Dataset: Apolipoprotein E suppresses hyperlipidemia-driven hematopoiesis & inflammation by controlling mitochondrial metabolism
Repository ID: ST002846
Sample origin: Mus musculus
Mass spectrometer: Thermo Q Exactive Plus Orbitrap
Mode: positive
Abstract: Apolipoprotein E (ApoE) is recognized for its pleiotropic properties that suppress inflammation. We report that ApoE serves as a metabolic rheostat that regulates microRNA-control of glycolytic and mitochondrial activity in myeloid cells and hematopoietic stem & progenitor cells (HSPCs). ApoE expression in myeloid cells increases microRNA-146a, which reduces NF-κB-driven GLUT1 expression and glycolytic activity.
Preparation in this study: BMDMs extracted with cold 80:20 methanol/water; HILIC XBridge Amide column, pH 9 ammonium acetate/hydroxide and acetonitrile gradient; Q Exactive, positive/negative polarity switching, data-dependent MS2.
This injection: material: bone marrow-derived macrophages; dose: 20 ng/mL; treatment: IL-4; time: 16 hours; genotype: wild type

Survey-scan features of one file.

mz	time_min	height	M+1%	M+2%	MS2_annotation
204.9673	8.56	4.4e6	-	-
286.9701	8.56	4.2e6	-	-
694.9856	8.56	3.5e6	-	-
588.9396	8.56	3.1e6	-	-
426.9307	8.56	3.1e6	-	-
226.1048	8.56	2.5e6	-	-
138.9064	8.56	1.7e6	-	-
104.9923	8.58	1.8e8	2	-
64.0159	8.58	1.8e8	3	-
244.9539	8.58	7.7e7	4	29
326.9568	8.58	3.5e7	6	28
80.9478	8.58	2.9e7	-	-
408.9597	8.58	2.7e7	9	27
490.9629	8.58	1.8e7	-	-
572.9655	8.58	1.3e7	15	32
82.9449	8.58	1.0e7	-	-
121.9744	8.58	9.4e6	-	-
135.0028	8.58	8.3e6	-	-
164.9479	8.58	7.8e6	-	-
220.9095	8.58	6.8e6	-	-
492.9598	8.58	5.8e6	9	-
302.9124	8.58	4.8e6	-	-
222.9065	8.58	4.8e6	-	-
244.0532	8.58	3.8e6	-	-
384.9153	8.58	3.8e6	-	-
326.0559	8.58	3.7e6	-	-
299.0088	8.58	3.2e6	-	-
304.9094	8.58	3.1e6	-	-
123.9714	8.58	3.0e6	-	-
408.0588	8.58	2.3e6	-	-
386.9123	8.58	2.2e6	-	-
203.9774	8.58	2.1e6	-	-
217.0058	8.58	1.9e6	-	-
105.0423	8.61	1.3e8	-	-
654.9681	8.61	7.8e6	17	32
736.9709	8.61	6.5e6	21	28
818.9735	8.61	4.0e6	24	30
64.0159	8.64	2.5e8	3	-
254.9828	8.64	3.1e6	-	-
666.9895	8.67	2.0e6	38	-
789.9933	8.67	1.7e6	-	-
491.9663	8.67	1.7e6	-	-
146.0188	8.69	6.3e7	-	-	C4H5FN3S+
106.0456	8.69	6.1e6	-	-
105.9955	8.72	4.9e6	-	-
187.0053	8.72	2.4e6	-	-
64.0159	8.80	2.8e8	-	-
186.9865	8.83	3.1e6	-	-
169.9858	8.88	3.1e7	2	5
333.9917	8.88	2.4e7	7	4
251.9889	8.88	2.3e7	4	4
415.9948	8.88	1.4e7	8	4
497.9980	8.88	1.1e7	15	4
580.0007	8.88	8.5e6	16	5
826.0089	8.88	4.1e6	19	8
834.5132	8.88	2.1e6	19	-
670.5082	8.88	2.0e6	22	23
148.0038	8.91	7.7e6	-	-
662.0033	8.91	6.8e6	16	7
126.0219	8.91	6.2e6	-	-	C2H7NO3S [M+H]+
211.0123	8.91	5.4e6	-	-
744.0060	8.91	5.2e6	19	-
174.0137	8.91	4.7e6	-	-
256.0169	8.91	4.6e6	-	-
338.0196	8.91	4.0e6	9	-
793.5115	8.91	2.8e6	15	18
711.5086	8.91	2.6e6	44	-
420.0228	8.91	2.6e6	-	-
752.5093	8.91	2.5e6	17	24
502.0258	8.91	2.4e6	13	-
584.0284	8.91	1.9e6	-	-
629.5061	8.91	1.7e6	-	-
215.0402	8.91	1.7e6	-	-
146.0188	8.94	6.9e7	-	-
64.0160	8.96	2.4e8	-	-
104.9885	8.96	2.0e6	-	-
104.9923	9.05	2.5e8	2	-
638.0110	9.05	7.0e6	-	-
268.9834	9.05	3.8e6	-	-
843.5188	9.05	3.6e6	14	-
186.9874	9.05	3.4e6	-	-
679.0121	9.07	5.4e7	-	-
761.0146	9.07	4.2e7	-	-
843.0174	9.07	3.0e7	20	5
516.0110	9.07	1.5e7	23	-
884.0192	9.07	5.6e6	-	-
720.5153	9.07	3.7e6	-	-
165.0134	9.07	3.4e6	-	-
66.3336	9.07	3.0e6	-	-
599.0152	9.07	2.9e6	-	-
350.9833	9.10	1.9e6	-	-
64.0159	9.15	2.4e8	-	-
271.0026	9.18	5.6e6	-	-
105.0423	9.21	1.3e8	-	-
188.9994	9.21	3.4e6	-	-
679.5136	9.21	3.2e6	-	-
638.5126	9.21	2.4e6	-	-
64.0159	9.24	2.3e8	-	-
680.0155	9.24	9.2e6	-	-
720.0136	9.24	9.0e6	-	-
